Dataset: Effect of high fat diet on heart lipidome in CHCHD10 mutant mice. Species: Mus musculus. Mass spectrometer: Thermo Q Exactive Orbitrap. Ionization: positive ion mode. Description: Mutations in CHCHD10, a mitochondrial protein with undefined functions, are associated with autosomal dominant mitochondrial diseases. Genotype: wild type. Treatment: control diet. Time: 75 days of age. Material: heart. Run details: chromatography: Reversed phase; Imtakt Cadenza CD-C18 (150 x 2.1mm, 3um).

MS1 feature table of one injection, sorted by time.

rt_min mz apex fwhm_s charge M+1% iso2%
1.77 689.0643 4.6e5 6 1 21 -
1.79 630.0701 6.5e5 5 - - -
1.79 582.0600 4.9e5 12 - - -
1.79 626.0563 2.6e5 5 - - -
1.81 560.0781 3.3e6 7 1 24 -
1.81 667.0819 2.2e6 7 1 20 7
1.81 608.0877 1.2e6 7 1 18 62
1.81 851.2616 2.8e5 5 - - -
1.83 489.1137 1.2e6 7 1 20 -
1.83 664.1151 1.1e6 7 1 26 -
1.83 786.1630 1.1e6 7 1 33 -
1.83 276.1912 1.0e6 5 - - -
1.83 487.1154 5.2e5 7 - - -
1.83 602.1244 5.0e5 6 - - -
1.83 689.2094 4.3e5 8 - - -
1.83 485.3577 4.2e5 6 1 28 -
1.83 807.4344 3.0e5 6 - - -
1.85 695.1320 4.1e6 5 - - -
1.85 369.2489 3.6e6 7 1 21 -
1.85 399.1437 3.4e6 5 - - -
1.85 696.1134 3.4e6 3 - - -
1.85 301.1516 1.8e6 5 - - -
1.85 343.2333 1.7e6 6 - - -
1.85 308.0903 1.1e6 8 - - -
1.85 364.0643 9.0e5 6 - - -
1.85 717.1140 8.9e5 6 - - -
1.85 684.2540 6.5e5 5 - - -
1.85 384.0885 6.0e5 7 - - -
1.85 718.0943 4.8e5 5 - - -
1.85 730.1652 4.7e5 7 - - -
1.85 484.2756 4.2e5 6 - - -
1.85 955.1491 4.0e5 5 - - -
1.85 542.0671 3.7e5 7 - - -
1.85 385.1281 2.9e5 6 - - -
1.85 279.6856 2.7e5 5 - - -
1.85 310.1127 2.6e5 6 - - -
1.85 338.0299 2.5e5 5 - - -
1.87 357.2125 4.3e6 6 1 16 -
1.87 349.0542 2.9e6 7 1 14 -
1.87 432.2209 1.0e6 6 - - -
1.87 522.2020 1.0e6 6 - - -
1.87 261.1441 5.2e5 3 - - -
1.87 282.1190 5.1e5 3 - - -
1.87 733.0844 3.5e5 5 - - -
1.87 325.0425 3.2e5 6 - - -
1.89 262.1280 2.8e6 14 - - -
1.89 527.1575 1.1e6 7 1 26 -
1.89 369.2126 1.1e6 6 - - -
1.91 408.0074 4.7e6 7 1 11 -
1.91 392.0333 2.6e6 6 - - -
1.91 371.0358 1.3e6 10 - - -
1.91 387.0097 1.2e6 10 - - -
1.91 445.9632 9.6e5 7 - - -
1.91 429.9894 9.6e5 6 - - -
1.91 284.1365 8.8e5 5 - - -
1.91 543.1314 8.5e5 8 - - -
1.91 537.1941 7.7e5 5 - - -
1.91 553.1679 7.4e5 5 - - -
1.91 283.0184 7.0e5 12 - - -
1.91 320.9742 6.3e5 8 - - -
1.91 393.0173 5.5e5 5 - - -
1.91 408.9914 5.0e5 8 - - -
1.91 401.1135 4.5e5 10 - - -
1.91 265.1111 4.2e5 8 - - -
1.91 339.1074 3.4e5 5 - - -
1.91 268.1624 3.0e5 5 - - -
1.91 305.0000 2.5e5 8 - - -
1.91 330.0723 2.5e5 9 - - -
1.93 433.1426 2.9e6 5 - - -
1.93 449.1164 2.4e6 5 - - -
1.93 443.0617 2.4e6 3 - - -
1.93 423.9813 2.2e6 8 1 14 16
1.93 459.0357 1.0e6 6 - - -
1.93 427.0878 9.7e5 3 - - -
1.93 265.2116 8.1e5 5 - - -
1.93 558.1574 7.5e5 3 - - -
1.93 411.1606 7.3e5 6 - - -
1.93 323.2170 7.1e5 7 - - -
1.93 258.8988 6.6e5 5 - - -
1.93 274.8726 6.2e5 6 - - -
1.93 264.8438 6.1e5 5 - - -
1.93 307.1095 6.1e5 5 - - -
1.93 315.1631 5.1e5 3 - - -
1.93 286.1044 4.4e5 6 - - -
1.93 336.9481 3.8e5 6 - - -
1.93 626.0637 3.7e5 8 - - -
1.93 424.9653 3.6e5 6 - - -
1.93 461.9373 3.5e5 7 - - -
1.93 359.1028 2.6e5 9 - - -
1.94 267.1100 2.0e6 9 - - -
1.94 285.1275 1.9e6 7 - - -
1.94 332.2536 1.5e6 6 - - -
1.94 533.0222 1.2e6 7 1 13 -
1.94 365.1048 9.4e5 8 - - -
1.94 448.0978 8.6e5 6 - - -
1.94 392.9496 8.2e5 7 - - -
1.94 339.0105 8.2e5 6 - - -
1.94 369.9841 8.0e5 6 - - -
1.94 555.0041 7.7e5 6 - - -
1.94 337.9077 7.5e5 6 - - -
1.94 570.9780 7.4e5 6 - - -
1.94 381.0781 7.3e5 7 - - -
1.94 376.9759 7.3e5 5 - - -
1.94 269.9204 7.3e5 7 - - -
1.94 408.8851 7.1e5 5 - - -
1.94 259.8919 6.6e5 6 - - -
1.94 327.8791 6.6e5 5 - - -
1.94 432.1240 6.5e5 5 - - -
1.94 390.9142 6.2e5 5 - - -
1.94 279.1099 5.8e5 7 - - -
1.94 365.2274 5.8e5 7 - - -
1.94 517.0483 5.3e5 8 - - -
1.94 323.0834 5.1e5 6 - - -
1.94 390.2589 5.1e5 8 - - -
1.94 343.8530 5.0e5 5 - - -
1.94 251.1361 4.9e5 8 - - -
1.94 321.9339 4.9e5 6 - - -
1.94 344.2537 4.7e5 7 - - -
1.94 275.8656 4.3e5 6 - - -
1.94 480.8205 4.1e5 3 - - -
1.94 482.8179 4.0e5 5 - - -
1.94 307.2220 3.6e5 5 - - -
1.94 261.9276 3.6e5 5 - - -
1.94 412.9428 3.4e5 5 - - -
1.94 261.8892 3.4e5 7 - - -
1.94 539.9456 3.4e5 6 - - -
1.94 432.1710 3.4e5 6 - - -
1.94 253.9467 3.4e5 6 - - -
1.94 378.9341 3.3e5 5 - - -
1.94 311.9052 3.2e5 5 - - -
1.94 317.8504 3.0e5 5 - - -
1.94 306.1879 2.8e5 16 - - -
1.94 357.1736 2.7e5 5 - - -
1.94 339.0203 2.6e5 5 - - -
1.94 528.0752 2.5e5 5 - - -
1.96 332.9556 4.6e6 6 - - -
1.96 495.9260 3.9e6 6 1 7 22
1.96 511.9002 2.6e6 6 - - -
1.96 479.9522 1.8e6 6 - - -
1.96 457.9702 1.8e6 6 - - -
1.96 317.0287 1.8e6 6 - - -
1.96 406.8881 1.2e6 6 - - -
1.96 389.1787 1.2e6 8 - - -
1.96 316.9818 1.2e6 6 - - -
1.96 569.8587 9.9e5 5 - - -
1.96 422.8620 9.7e5 6 - - -
1.96 513.8975 9.0e5 6 - - -
1.96 294.9999 9.0e5 6 - - -
1.96 642.9229 8.9e5 6 - - -
1.96 354.9844 8.0e5 7 - - -
1.96 370.9683 7.7e5 7 - - -
1.96 495.0658 7.3e5 7 - - -
1.96 408.9237 6.9e5 6 - - -
1.96 301.0546 6.5e5 7 - - -
1.96 441.9964 6.4e5 6 - - -
1.96 354.0102 6.4e5 7 - - -
1.96 354.9942 6.2e5 7 - - -
1.96 333.0024 6.2e5 7 - - -
1.96 424.8593 6.2e5 5 - - -
1.96 553.8850 5.9e5 5 - - -
1.96 285.8945 5.8e5 6 - - -
1.96 604.9669 5.5e5 5 - - -
1.96 511.0401 5.2e5 8 - - -
1.96 353.8816 5.1e5 6 - - -
1.96 585.8326 5.1e5 5 - - -
1.96 416.9170 5.1e5 7 - - -
1.96 548.9963 5.1e5 8 - - -
1.96 298.9922 4.7e5 13 - - -
1.96 416.1968 4.7e5 7 - - -
1.96 516.9808 4.6e5 5 - - -
1.96 695.9920 4.3e5 8 - - -
1.96 475.9414 4.3e5 6 - - -
1.96 821.8656 4.3e5 5 - - -
1.96 660.8936 4.3e5 5 - - -
1.96 370.9581 4.2e5 6 - - -
1.96 716.8554 4.1e5 5 - - -
1.96 626.9495 4.0e5 5 - - -
1.96 680.0178 4.0e5 5 - - -
1.96 438.8357 4.0e5 5 - - -
1.96 532.9544 4.0e5 3 - - -
1.96 432.8908 3.8e5 6 - - -
1.96 717.9740 3.7e5 5 - - -
1.96 676.8674 3.7e5 5 - - -
1.96 386.9420 3.6e5 6 - - -
1.96 459.9663 3.3e5 5 - - -
1.96 587.8299 3.3e5 5 - - -
1.96 400.9429 3.3e5 5 - - -
1.96 385.9580 3.2e5 8 - - -
1.96 329.0253 3.2e5 7 - - -
1.96 644.9175 3.2e5 6 - - -
1.96 533.9386 3.2e5 5 - - -
1.96 448.0513 3.1e5 6 - - -
1.96 498.7918 3.1e5 5 - - -
1.96 586.9518 3.0e5 6 - - -
1.96 481.9494 2.9e5 5 - - -
1.96 432.2693 2.8e5 6 - - -
1.96 468.8885 2.8e5 3 - - -
1.96 440.8334 2.6e5 5 - - -
1.96 1042.7940 2.6e5 3 - - -
1.98 364.9036 3.9e6 6 1 6 27
